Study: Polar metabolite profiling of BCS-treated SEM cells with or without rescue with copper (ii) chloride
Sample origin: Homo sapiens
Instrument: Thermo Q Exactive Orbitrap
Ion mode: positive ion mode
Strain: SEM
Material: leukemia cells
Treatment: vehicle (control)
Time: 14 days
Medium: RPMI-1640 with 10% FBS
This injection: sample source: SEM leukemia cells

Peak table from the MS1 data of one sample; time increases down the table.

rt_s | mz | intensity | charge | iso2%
375 | 233.113 | 1.4e5 | - | -
375 | 450.932 | 1.1e5 | - | -
375 | 117.070 | 7.7e4 | - | -
375 | 113.023 | 7.7e4 | - | -
375 | 198.076 | 7.5e4 | - | -
375 | 187.108 | 6.7e4 | - | -
375 | 162.112 | 6.4e4 | - | -
375 | 146.081 | 6.0e4 | - | -
377 | 134.118 | 2.9e5 | - | -
377 | 138.076 | 1.4e5 | - | -
377 | 304.102 | 1.3e5 | - | -
377 | 270.115 | 1.1e5 | - | -
377 | 245.194 | 9.7e4 | - | -
377 | 257.149 | 7.4e4 | - | -
377 | 362.107 | 6.8e4 | - | -
377 | 274.274 | 6.3e4 | - | -
378 | 115.095 | 1.0e5 | - | -
378 | 139.075 | 7.7e4 | - | -
378 | 382.015 | 7.0e4 | - | -
378 | 212.087 | 6.6e4 | - | -
380 | 121.069 | 2.2e5 | - | -
380 | 112.087 | 9.7e4 | - | -
380 | 174.112 | 8.4e4 | - | -
380 | 365.205 | 7.8e4 | - | -
380 | 522.251 | 7.7e4 | - | -
380 | 233.174 | 7.5e4 | - | -
380 | 277.102 | 7.4e4 | - | -
380 | 200.128 | 7.3e4 | - | -
380 | 275.124 | 6.5e4 | - | -
380 | 137.096 | 6.4e4 | - | -
380 | 145.985 | 6.3e4 | - | -
380 | 252.159 | 6.1e4 | - | -
381 | 130.159 | 3.2e5 | - | -
381 | 143.081 | 2.3e5 | - | -
381 | 185.165 | 1.7e5 | - | -
381 | 334.112 | 1.1e5 | - | -
381 | 128.107 | 8.7e4 | - | -
381 | 161.092 | 7.6e4 | - | -
383 | 147.076 | 2.3e5 | - | -
383 | 198.149 | 8.8e4 | - | -
384 | 836.906 | 5.0e5 | 1 | 23
384 | 156.066 | 2.2e5 | - | -
384 | 852.881 | 1.8e5 | 1 | 30
384 | 202.090 | 1.0e5 | - | -
384 | 398.113 | 1.0e5 | - | -
384 | 260.113 | 9.5e4 | - | -
384 | 428.382 | 8.9e4 | - | -
384 | 73.065 | 8.0e4 | - | -
384 | 94.065 | 7.1e4 | - | -
384 | 161.096 | 6.8e4 | - | -
384 | 125.023 | 6.0e4 | - | -
386 | 630.044 | 5.4e5 | 1 | -
386 | 156.078 | 1.8e5 | - | -
386 | 370.118 | 1.7e5 | - | -
386 | 370.166 | 9.3e4 | - | -
386 | 151.112 | 8.6e4 | - | -
386 | 157.064 | 7.4e4 | - | -
386 | 177.055 | 7.2e4 | - | -
386 | 356.166 | 6.3e4 | - | -
387 | 137.045 | 4.7e5 | - | -
387 | 107.065 | 1.8e5 | - | -
387 | 313.175 | 1.1e5 | - | -
387 | 150.052 | 9.4e4 | - | -
387 | 138.043 | 7.8e4 | - | -
387 | 108.060 | 7.7e4 | - | -
387 | 123.040 | 7.6e4 | - | -
389 | 152.054 | 6.1e5 | - | -
389 | 155.075 | 2.9e5 | - | -
389 | 157.071 | 2.5e5 | - | -
389 | 189.123 | 8.1e4 | - | -
389 | 601.068 | 6.7e4 | - | -
389 | 230.139 | 6.4e4 | - | -
390 | 104.053 | 6.2e5 | - | -
390 | 140.044 | 5.1e5 | - | -
390 | 461.357 | 3.0e5 | 1 | -
390 | 438.219 | 1.7e5 | 1 | -
390 | 159.091 | 1.7e5 | - | -
390 | 132.081 | 1.4e5 | - | -
390 | 457.303 | 1.3e5 | - | -
390 | 151.058 | 7.9e4 | - | -
390 | 208.169 | 7.2e4 | - | -
390 | 150.064 | 6.6e4 | - | -
392 | 186.076 | 2.0e5 | - | -
392 | 144.081 | 1.9e5 | - | -
392 | 496.938 | 1.8e5 | - | -
392 | 157.078 | 1.0e5 | - | -
392 | 170.060 | 1.0e5 | - | -
392 | 111.059 | 7.1e4 | - | -
392 | 75.055 | 6.7e4 | - | -
393 | 189.087 | 6.3e5 | - | -
393 | 146.060 | 3.3e5 | - | -
393 | 123.055 | 2.5e5 | - | -
393 | 118.065 | 1.8e5 | - | -
393 | 440.941 | 1.4e5 | - | -
393 | 222.112 | 8.6e4 | - | -
393 | 228.232 | 7.7e4 | - | -
393 | 723.508 | 7.3e4 | - | -
394 | 444.378 | 4.7e5 | 1 | -
394 | 170.117 | 1.9e5 | - | -
394 | 441.269 | 1.1e5 | - | -
394 | 386.161 | 1.1e5 | - | -
394 | 308.117 | 1.1e5 | - | -
394 | 435.218 | 1.0e5 | - | -
394 | 519.259 | 9.8e4 | - | -
394 | 503.230 | 6.6e4 | - | -
394 | 271.095 | 6.1e4 | - | -
394 | 228.123 | 6.0e4 | - | -
394 | 91.054 | 6.0e4 | - | -
396 | 199.071 | 1.3e5 | - | -
396 | 183.102 | 9.2e4 | - | -
396 | 646.019 | 6.0e4 | - | -
399 | 217.082 | 6.9e5 | 1 | -
399 | 302.243 | 1.4e5 | - | -
399 | 367.092 | 7.4e4 | - | -
400 | 136.076 | 6.6e4 | - | -
402 | 157.097 | 9.3e4 | - | -
402 | 305.141 | 6.0e4 | - | -
403 | 178.123 | 2.8e5 | - | -
403 | 304.050 | 1.8e5 | - | -
403 | 207.017 | 1.4e5 | - | -
403 | 118.123 | 1.1e5 | - | -
403 | 210.100 | 8.8e4 | - | -
405 | 111.055 | 2.0e5 | - | -
405 | 782.955 | 1.9e5 | - | -
405 | 372.991 | 1.8e5 | - | -
405 | 375.006 | 1.3e5 | - | -
405 | 402.964 | 8.6e4 | - | -
405 | 194.997 | 6.5e4 | - | -
405 | 401.986 | 6.2e4 | - | -
406 | 359.012 | 1.5e5 | - | -
406 | 286.248 | 1.0e5 | - | -
408 | 404.980 | 1.4e5 | - | -
408 | 282.119 | 1.0e5 | - | -
408 | 313.102 | 9.9e4 | - | -
409 | 90.091 | 3.6e5 | - | -
409 | 134.081 | 3.4e5 | - | -
409 | 193.002 | 1.7e5 | - | -
409 | 438.058 | 1.5e5 | - | -
409 | 460.041 | 6.9e4 | - | -
409 | 188.164 | 6.4e4 | - | -
411 | 173.165 | 3.8e5 | - | -
411 | 391.002 | 1.1e5 | - | -
411 | 150.076 | 1.0e5 | - | -
411 | 178.986 | 9.1e4 | - | -
411 | 820.913 | 8.4e4 | - | -
411 | 214.984 | 6.9e4 | - | -
411 | 783.957 | 6.9e4 | - | -
411 | 156.991 | 6.8e4 | - | -
411 | 172.170 | 6.4e4 | - | -
412 | 148.097 | 2.6e5 | - | -
414 | 345.086 | 5.1e5 | 1 | -
414 | 154.134 | 8.7e4 | - | -
414 | 481.112 | 7.8e4 | - | -
415 | 212.102 | 6.1e5 | 1 | -
415 | 113.107 | 2.7e5 | - | -
415 | 408.970 | 2.1e5 | - | -
415 | 420.034 | 9.5e4 | - | -
417 | 203.139 | 7.5e5 | - | -
417 | 142.035 | 1.4e5 | - | -
417 | 206.077 | 9.2e4 | - | -
417 | 415.079 | 8.4e4 | - | -
417 | 424.944 | 6.4e4 | - | -
417 | 469.028 | 6.1e4 | - | -
418 | 165.051 | 7.7e5 | - | -
418 | 804.938 | 2.0e5 | - | -
418 | 772.964 | 1.8e5 | - | -
418 | 224.039 | 1.5e5 | - | -
418 | 386.988 | 1.2e5 | - | -
418 | 302.015 | 8.8e4 | - | -
418 | 199.001 | 8.0e4 | - | -
418 | 750.981 | 7.8e4 | - | -
420 | 230.113 | 3.9e5 | - | -
420 | 130.086 | 2.5e5 | - | -
420 | 181.028 | 1.5e5 | - | -
420 | 183.061 | 1.3e5 | - | -
420 | 139.988 | 9.3e4 | - | -
420 | 124.024 | 8.9e4 | - | -
420 | 140.002 | 8.6e4 | - | -
420 | 247.109 | 7.3e4 | - | -
421 | 241.081 | 2.1e5 | - | -
423 | 404.959 | 5.7e5 | - | -
423 | 129.066 | 5.5e5 | - | -
423 | 413.140 | 2.3e5 | - | -
423 | 277.048 | 1.1e5 | - | -
423 | 806.936 | 8.5e4 | - | -
424 | 287.087 | 7.1e5 | - | -
424 | 124.063 | 7.0e5 | - | -
424 | 199.060 | 6.1e5 | - | -
424 | 289.102 | 5.9e5 | - | -
424 | 273.072 | 5.5e5 | - | -
424 | 229.118 | 5.3e5 | - | -
424 | 213.087 | 5.1e5 | - | -
424 | 244.081 | 5.0e5 | - | -
424 | 216.086 | 4.8e5 | - | -
424 | 394.021 | 4.6e5 | - | -
424 | 84.044 | 4.4e5 | - | -
424 | 252.107 | 3.6e5 | - | -
424 | 172.060 | 3.6e5 | - | -
424 | 166.097 | 3.4e5 | - | -
424 | 227.066 | 3.2e5 | - | -
